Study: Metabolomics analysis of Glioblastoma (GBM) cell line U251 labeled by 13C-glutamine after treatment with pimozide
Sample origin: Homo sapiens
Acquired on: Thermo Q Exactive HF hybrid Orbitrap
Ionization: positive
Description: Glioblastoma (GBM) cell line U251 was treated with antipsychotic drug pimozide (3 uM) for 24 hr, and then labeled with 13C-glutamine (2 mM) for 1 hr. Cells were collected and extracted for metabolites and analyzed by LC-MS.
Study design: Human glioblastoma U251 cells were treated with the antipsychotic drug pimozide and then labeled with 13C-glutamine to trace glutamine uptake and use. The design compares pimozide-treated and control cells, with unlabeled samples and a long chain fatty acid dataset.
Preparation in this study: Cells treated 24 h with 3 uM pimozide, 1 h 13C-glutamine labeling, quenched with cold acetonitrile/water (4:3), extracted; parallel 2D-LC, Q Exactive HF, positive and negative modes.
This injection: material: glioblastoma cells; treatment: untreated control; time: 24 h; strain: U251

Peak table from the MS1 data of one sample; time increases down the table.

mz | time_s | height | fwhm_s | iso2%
84.946 | 1328 | 2.3e5 | 1 | -
352.871 | 1328 | 2.3e5 | 1 | -
92.503 | 1328 | 2.3e5 | 1 | -
89.706 | 1328 | 1.9e5 | 1 | -
145.954 | 1328 | 1.1e6 | 1 | -
140.961 | 1328 | 9.2e5 | 1 | -
346.931 | 1328 | 8.4e5 | 1 | -
323.915 | 1328 | 8.1e5 | 1 | -
319.920 | 1328 | 8.1e5 | 1 | -
112.967 | 1328 | 8.0e5 | 1 | -
121.023 | 1328 | 7.9e5 | 1 | -
114.956 | 1328 | 7.1e5 | 1 | -
321.915 | 1328 | 6.5e5 | 1 | -
291.889 | 1328 | 6.4e5 | 1 | -
102.508 | 1328 | 6.2e5 | 1 | -
348.926 | 1328 | 5.4e5 | 1 | -
309.898 | 1328 | 5.3e5 | 1 | -
204.993 | 1328 | 4.4e5 | 1 | -
102.954 | 1328 | 4.3e5 | 1 | -
99.969 | 1328 | 4.0e5 | 1 | -
111.518 | 1328 | 3.7e5 | 1 | -
69.994 | 1328 | 2.8e5 | 1 | -
107.517 | 1328 | 2.3e5 | 1 | -
120.527 | 1328 | 2.2e5 | 1 | -
295.880 | 1328 | 2.1e5 | 1 | -
327.907 | 1328 | 2.1e5 | 0 | -
172.107 | 1328 | 2.0e5 | 1 | -
98.515 | 1328 | 1.7e5 | 1 | -
154.977 | 1328 | 1.0e6 | 1 | -
156.990 | 1328 | 8.6e5 | 1 | -
143.981 | 1328 | 8.5e5 | 1 | -
181.988 | 1328 | 7.7e5 | 1 | -
196.004 | 1328 | 5.7e5 | 1 | -
125.986 | 1328 | 3.7e5 | 1 | -
334.910 | 1328 | 3.1e5 | 1 | -
179.978 | 1328 | 2.7e5 | 1 | -
224.989 | 1328 | 2.5e5 | 3 | -
72.340 | 1328 | 2.5e5 | 1 | -
350.922 | 1328 | 2.4e5 | 1 | -
317.921 | 1328 | 1.9e5 | 1 | -
